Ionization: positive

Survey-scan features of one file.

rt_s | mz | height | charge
988 | 642.601 | 3.4e1 | -
988 | 615.555 | 3.0e1 | -
988 | 535.503 | 2.6e1 | -
988 | 313.245 | 2.5e1 | -
989 | 512.522 | 2.2e1 | -
989 | 102.095 | 1.3e1 | -
989 | 609.607 | 3.1e1 | -
989 | 574.533 | 3.1e1 | -
989 | 901.739 | 2.0e1 | -
989 | 670.630 | 2.0e1 | -
989 | 533.498 | 1.9e1 | -
989 | 542.569 | 1.8e1 | -
989 | 927.232 | 1.4e1 | -
990 | 540.548 | 4.3e1 | -
990 | 623.630 | 3.1e1 | -
990 | 510.509 | 2.8e1 | -
990 | 603.581 | 2.6e1 | -
990 | 443.338 | 2.1e1 | -
990 | 473.351 | 1.7e1 | -
990 | 610.629 | 4.2e1 | -
990 | 605.580 | 3.4e1 | -
990 | 593.584 | 3.3e1 | -
990 | 637.654 | 2.9e1 | -
990 | 693.469 | 2.5e1 | -
990 | 532.491 | 2.2e1 | -
990 | 520.487 | 2.0e1 | -
990 | 341.278 | 1.8e1 | -
991 | 581.585 | 4.1e1 | -
991 | 552.562 | 3.9e1 | -
991 | 591.566 | 3.8e1 | -
991 | 705.513 | 3.0e1 | -
991 | 631.606 | 2.7e1 | -
991 | 638.214 | 2.4e1 | -
991 | 399.321 | 2.1e1 | -
991 | 518.468 | 2.0e1 | -
991 | 563.533 | 2.7e1 | -
991 | 627.201 | 1.8e1 | -
991 | 679.723 | 1.6e1 | -
991 | 577.395 | 1.6e1 | -
992 | 522.507 | 3.4e1 | -
992 | 676.676 | 3.1e1 | -
992 | 560.522 | 2.9e1 | -
992 | 399.313 | 2.7e1 | -
992 | 672.652 | 2.5e1 | -
992 | 627.571 | 2.3e1 | -
992 | 571.500 | 2.1e1 | -
992 | 339.350 | 1.5e1 | -
992 | 509.504 | 1.3e1 | -
992 | 715.210 | 1.2e1 | -
992 | 674.663 | 3.3e1 | -
992 | 324.335 | 2.7e1 | -
992 | 901.724 | 2.4e1 | -
992 | 745.609 | 1.5e1 | -
992 | 124.087 | 9.1e0 | -
993 | 578.567 | 4.9e1 | -
993 | 565.554 | 3.0e1 | -
993 | 539.544 | 2.5e1 | -
993 | 612.658 | 2.1e1 | -
993 | 615.150 | 1.9e1 | 1
993 | 559.501 | 1.6e1 | -
993 | 621.454 | 1.5e1 | -
993 | 506.475 | 1.4e1 | -
993 | 679.470 | 1.4e1 | -
993 | 541.435 | 1.1e1 | -
993 | 583.483 | 1.0e1 | -
993 | 596.617 | 5.0e1 | -
993 | 630.601 | 4.1e1 | -
993 | 616.587 | 3.6e1 | -
993 | 563.540 | 2.8e1 | -
993 | 143.963 | 2.2e1 | -
993 | 495.455 | 2.0e1 | -
993 | 327.257 | 1.9e1 | -
993 | 639.230 | 1.8e1 | -
993 | 665.690 | 1.7e1 | -
993 | 487.379 | 1.4e1 | -
993 | 105.957 | 1.4e1 | -
993 | 740.691 | 1.4e1 | -
993 | 502.435 | 1.3e1 | -
994 | 338.344 | 4.6e1 | 1
994 | 612.545 | 3.5e1 | -
994 | 553.544 | 3.2e1 | -
994 | 522.506 | 3.2e1 | -
994 | 498.515 | 2.1e1 | -
994 | 429.323 | 2.1e1 | -
994 | 650.664 | 4.6e1 | -
994 | 691.685 | 2.6e1 | -
994 | 702.696 | 2.4e1 | 1
994 | 523.501 | 2.4e1 | -
994 | 637.661 | 2.3e1 | -
994 | 586.545 | 2.3e1 | -
994 | 371.286 | 1.8e1 | -
994 | 872.588 | 1.8e1 | -
995 | 618.593 | 4.6e1 | -
995 | 660.641 | 4.2e1 | -
995 | 536.523 | 3.7e1 | -
995 | 644.605 | 3.5e1 | 1
995 | 599.535 | 2.9e1 | -
995 | 698.657 | 2.6e1 | -
995 | 525.519 | 2.3e1 | -
995 | 793.596 | 1.2e1 | -
995 | 261.136 | 1.1e1 | -
995 | 663.476 | 2.4e1 | -
995 | 511.493 | 2.1e1 | -
995 | 571.490 | 2.1e1 | -
995 | 597.614 | 2.0e1 | -
995 | 397.331 | 1.9e1 | -
995 | 528.553 | 1.2e1 | -
995 | 466.442 | 1.0e1 | -
996 | 526.523 | 3.1e1 | -
996 | 335.281 | 1.7e1 | -
996 | 555.574 | 1.6e1 | -
996 | 731.707 | 9.1e0 | -
996 | 648.645 | 4.9e1 | -
996 | 538.536 | 4.3e1 | -
996 | 313.242 | 3.3e1 | -
996 | 485.391 | 2.1e1 | -
996 | 468.399 | 1.8e1 | -
996 | 639.677 | 1.4e1 | -
996 | 513.525 | 1.1e1 | -
997 | 146.986 | 3.6e1 | -
997 | 577.545 | 3.2e1 | -
997 | 747.582 | 1.7e1 | -
997 | 129.991 | 1.7e1 | -
997 | 366.323 | 1.4e1 | -
997 | 243.893 | 1.2e1 | -
998 | 690.690 | 3.3e1 | -
998 | 401.295 | 3.3e1 | -
998 | 445.323 | 3.3e1 | -
998 | 589.542 | 3.0e1 | -
998 | 621.609 | 3.0e1 | -
998 | 217.106 | 2.4e1 | -
998 | 498.507 | 2.4e1 | -
998 | 613.546 | 2.2e1 | -
998 | 706.718 | 1.8e1 | -
998 | 585.516 | 1.7e1 | -
998 | 338.350 | 3.9e1 | -
998 | 554.566 | 3.9e1 | -
998 | 656.619 | 2.6e1 | -
998 | 686.650 | 2.5e1 | -
998 | 525.510 | 2.5e1 | -
998 | 485.383 | 2.4e1 | -
998 | 647.632 | 2.4e1 | -
998 | 653.688 | 1.4e1 | -
998 | 265.966 | 1.2e1 | -
999 | 568.584 | 4.4e1 | -
999 | 603.559 | 3.2e1 | -
999 | 687.639 | 2.4e1 | -
999 | 532.484 | 1.7e1 | -
999 | 170.100 | 1.3e1 | -
999 | 717.575 | 1.2e1 | -
999 | 550.544 | 3.9e1 | -
999 | 621.626 | 3.1e1 | -
999 | 549.517 | 2.9e1 | -
999 | 575.541 | 2.6e1 | -
999 | 508.484 | 2.6e1 | -
999 | 487.373 | 1.8e1 | -
999 | 527.540 | 9.5e0 | -
1000 | 182.194 | 4.5e1 | -
1000 | 565.546 | 3.2e1 | -
1000 | 561.517 | 2.1e1 | -
1000 | 626.661 | 1.6e1 | -
1000 | 719.542 | 1.4e1 | -
1000 | 167.039 | 5.1e1 | -
1000 | 440.371 | 1.6e1 | -
1000 | 518.463 | 1.6e1 | -
1001 | 338.347 | 4.3e1 | -
1001 | 664.682 | 4.0e1 | -
1001 | 436.356 | 3.7e1 | -
1001 | 422.328 | 2.6e1 | -
1001 | 497.493 | 1.9e1 | -
1001 | 136.028 | 1.9e1 | -
1001 | 575.422 | 1.4e1 | -
1001 | 512.532 | 2.4e1 | -
1001 | 675.677 | 1.7e1 | -
1001 | 791.592 | 1.0e1 | -
1002 | 182.198 | 3.7e1 | -
1002 | 670.636 | 3.0e1 | -
1002 | 511.512 | 1.8e1 | -
1002 | 746.606 | 1.1e1 | -
1002 | 676.680 | 4.2e1 | -
1002 | 609.617 | 2.7e1 | -
1003 | 620.609 | 5.0e1 | -
1003 | 357.263 | 4.5e1 | 1
1003 | 678.701 | 2.8e1 | -
1003 | 601.548 | 2.4e1 | -
1003 | 763.550 | 1.9e1 | -
1003 | 149.937 | 1.0e1 | -
1003 | 596.613 | 4.6e1 | -
1003 | 650.660 | 3.6e1 | -
1003 | 136.025 | 1.6e1 | -
1003 | 437.356 | 1.5e1 | -
1003 | 519.482 | 1.4e1 | -
1003 | 572.438 | 1.4e1 | -
1004 | 634.629 | 4.7e1 | -
1004 | 551.534 | 3.2e1 | -
1004 | 663.485 | 2.6e1 | -
1004 | 611.626 | 2.1e1 | -
1004 | 341.277 | 1.6e1 | -
1004 | 719.720 | 1.3e1 | -
1004 | 605.580 | 3.7e1 | -
1004 | 581.581 | 3.3e1 | -
1004 | 638.663 | 2.8e1 | -
1004 | 672.630 | 2.3e1 | -
1004 | 598.631 | 2.1e1 | -
1004 | 684.632 | 2.0e1 | -
1004 | 639.564 | 1.6e1 | -
1004 | 732.725 | 1.6e1 | -
1004 | 139.993 | 1.3e1 | -
1004 | 170.099 | 1.1e1 | -
1005 | 392.293 | 4.8e1 | -
1005 | 630.605 | 3.0e1 | -
1005 | 677.656 | 2.4e1 | -
1005 | 637.651 | 2.1e1 | -
1005 | 436.360 | 2.0e1 | -
1005 | 556.592 | 1.9e1 | -
1005 | 703.546 | 1.8e1 | -
1005 | 482.462 | 1.6e1 | -
1005 | 523.520 | 1.5e1 | -
1005 | 622.633 | 4.8e1 | 1
1005 | 606.607 | 4.5e1 | -
1005 | 641.589 | 1.8e1 | -
1006 | 650.648 | 4.6e1 | -
1006 | 546.500 | 3.4e1 | -
1006 | 524.524 | 3.2e1 | -
1006 | 553.553 | 2.8e1 | -
1006 | 508.499 | 2.0e1 | -
1006 | 102.093 | 1.8e1 | -
1006 | 528.553 | 1.2e1 | -
1006 | 124.093 | 1.2e1 | -
1006 | 646.628 | 4.7e1 | -
1006 | 357.268 | 4.1e1 | -
1006 | 674.657 | 3.1e1 | -
1006 | 489.343 | 2.0e1 | -
1006 | 555.577 | 1.8e1 | -
1006 | 558.524 | 1.7e1 | -
1006 | 129.991 | 1.6e1 | -
1006 | 706.553 | 1.1e1 | -
1006 | 683.653 | 1.0e1 | -
1007 | 526.540 | 3.2e1 | -
1007 | 549.522 | 3.1e1 | -
1007 | 581.596 | 2.8e1 | -
1007 | 587.515 | 2.6e1 | -
1007 | 694.622 | 1.5e1 | -
1007 | 484.397 | 1.4e1 | -
1007 | 568.581 | 4.5e1 | -
1007 | 634.636 | 4.3e1 | -
1007 | 610.624 | 3.9e1 | -
1007 | 607.606 | 3.7e1 | -
1007 | 510.511 | 2.7e1 | -
1007 | 693.699 | 1.3e1 | -
1007 | 486.505 | 1.0e1 | -
1008 | 596.618 | 5.1e1 | -
1008 | 565.555 | 3.6e1 | -
1008 | 540.547 | 3.6e1 | -
1008 | 563.534 | 3.1e1 | -
1008 | 579.563 | 3.0e1 | -
1008 | 635.626 | 2.6e1 | -
1008 | 520.477 | 2.2e1 | -
1008 | 466.421 | 1.6e1 | -
1008 | 543.469 | 1.4e1 | -
1008 | 544.498 | 1.4e1 | -
1008 | 591.563 | 4.2e1 | -
1008 | 643.597 | 2.6e1 | -
1008 | 555.567 | 2.4e1 | -
1008 | 691.691 | 1.8e1 | -
1008 | 714.699 | 1.5e1 | -
1009 | 605.583 | 4.1e1 | -
1009 | 600.547 | 3.0e1 | -
1009 | 546.498 | 2.9e1 | -
1009 | 526.533 | 2.8e1 | -
1009 | 691.523 | 2.2e1 | -
1009 | 668.612 | 2.0e1 | -
1009 | 493.455 | 1.9e1 | -
1009 | 598.528 | 1.7e1 | -
1009 | 619.444 | 1.4e1 | -
1009 | 136.023 | 1.3e1 | -
1009 | 481.446 | 1.1e1 | -
1009 | 335.277 | 1.0e1 | -
1009 | 581.587 | 4.0e1 | -
1009 | 621.619 | 3.5e1 | -
1009 | 539.541 | 2.5e1 | -
1009 | 611.624 | 2.1e1 | -
1009 | 716.706 | 2.1e1 | -
1009 | 763.532 | 2.0e1 | -
1009 | 683.634 | 1.1e1 | -
1010 | 630.595 | 4.1e1 | -
1010 | 524.514 | 3.7e1 | -
1010 | 649.650 | 2.7e1 | -
1010 | 533.492 | 2.0e1 | -
1010 | 638.649 | 3.5e1 | -
1010 | 614.569 | 2.9e1 | -
1010 | 901.727 | 2.7e1 | 1
1010 | 535.499 | 2.3e1 | -
1010 | 706.712 | 2.0e1 | -
1010 | 750.530 | 1.5e1 | -
1011 | 620.619 | 5.1e1 | -
1011 | 551.185 | 4.6e1 | -
1011 | 662.663 | 4.3e1 | -
1011 | 553.540 | 2.7e1 | -
1011 | 519.140 | 2.6e1 | -
1011 | 615.562 | 2.5e1 | -
1011 | 583.600 | 2.5e1 | -
1011 | 733.564 | 2.0e1 | -
1011 | 339.353 | 1.6e1 | -
1011 | 149.028 | 2.6e1 | -
1011 | 415.301 | 2.6e1 | -
1011 | 570.601 | 1.9e1 | -
1011 | 627.552 | 1.8e1 | -
1012 | 610.635 | 3.9e1 | -
1012 | 619.593 | 3.5e1 | -
1012 | 385.300 | 3.3e1 | -
1012 | 595.602 | 3.1e1 | -
1012 | 560.523 | 2.8e1 | -
1012 | 534.507 | 2.8e1 | -
1012 | 445.324 | 2.7e1 | -
1012 | 586.528 | 2.6e1 | -
1012 | 720.733 | 2.1e1 | -
1012 | 399.310 | 2.3e1 | -
1013 | 547.502 | 2.5e1 | -
1013 | 625.543 | 2.3e1 | -
1013 | 896.770 | 2.2e1 | -
1013 | 629.575 | 2.1e1 | -
1013 | 546.511 | 2.0e1 | -
1013 | 625.664 | 1.6e1 | -
1013 | 545.490 | 1.6e1 | -
1013 | 424.375 | 1.5e1 | -
1013 | 648.652 | 4.4e1 | -
1013 | 591.568 | 3.7e1 | -
1013 | 638.664 | 3.5e1 | -
1013 | 577.553 | 3.3e1 | -
1013 | 553.553 | 3.3e1 | -
1013 | 429.320 | 2.1e1 | -
1013 | 496.495 | 2.0e1 | -
1013 | 532.481 | 1.9e1 | -
1013 | 492.451 | 1.7e1 | -
1014 | 313.236 | 3.4e1 | -
1014 | 146.982 | 2.6e1 | -
1014 | 512.527 | 2.5e1 | -
1014 | 517.438 | 2.2e1 | -
1014 | 341.272 | 2.0e1 | -
1014 | 536.513 | 3.7e1 | -
1014 | 603.564 | 3.3e1 | -
1014 | 587.522 | 3.3e1 | -
1014 | 561.516 | 2.7e1 | -
1014 | 677.682 | 2.5e1 | -
1014 | 452.409 | 1.1e1 | -
1015 | 562.536 | 4.2e1 | -
1015 | 401.294 | 4.1e1 | -
1015 | 630.603 | 3.8e1 | -
1015 | 563.537 | 3.3e1 | -
1015 | 593.582 | 3.2e1 | -
1015 | 647.628 | 3.0e1 | -
1015 | 508.475 | 1.9e1 | -
1015 | 124.090 | 1.2e1 | -
1015 | 589.541 | 3.9e1 | -
1015 | 548.526 | 3.6e1 | -
1015 | 672.650 | 2.6e1 | -
1015 | 385.304 | 2.4e1 | -
1016 | 607.596 | 3.6e1 | -
1016 | 540.550 | 3.2e1 | -
1016 | 613.547 | 2.1e1 | -
1016 | 661.649 | 1.9e1 | -
1016 | 103.960 | 1.7e1 | -
1016 | 557.470 | 1.5e1 | -
1016 | 226.958 | 1.0e1 | -
1016 | 601.549 | 3.5e1 | -
1016 | 575.531 | 3.0e1 | -
1016 | 112.090 | 2.2e1 | -
1016 | 139.996 | 1.3e1 | -
1017 | 658.630 | 3.8e1 | -
1017 | 524.510 | 3.4e1 | -
1017 | 523.505 | 2.5e1 | -
1017 | 708.698 | 2.1e1 | -
1017 | 689.592 | 2.1e1 | -
1017 | 507.477 | 1.4e1 | -
1017 | 636.644 | 4.6e1 | -
1017 | 313.240 | 2.8e1 | -
1017 | 673.638 | 2.7e1 | -
1017 | 765.503 | 2.3e1 | -
1017 | 570.604 | 1.9e1 | -
1018 | 393.307 | 3.4e1 | -
1018 | 583.609 | 2.7e1 | -
1018 | 549.522 | 2.6e1 | -
1018 | 392.295 | 2.2e1 | -
1018 | 533.493 | 1.9e1 | -
1018 | 102.091 | 1.8e1 | -
1018 | 555.461 | 1.7e1 | -
1018 | 511.502 | 1.5e1 | -
1018 | 690.704 | 2.5e1 | -
1018 | 497.486 | 1.7e1 | -
1018 | 136.026 | 1.5e1 | -
1018 | 514.536 | 1.4e1 | -
1019 | 579.560 | 4.1e1 | -
1019 | 524.529 | 3.0e1 | -
1019 | 593.589 | 2.6e1 | -
1019 | 438.395 | 1.7e1 | -
1019 | 457.345 | 1.2e1 | -
1019 | 635.634 | 3.4e1 | -
1019 | 617.584 | 3.0e1 | -
1020 | 609.616 | 3.4e1 | -
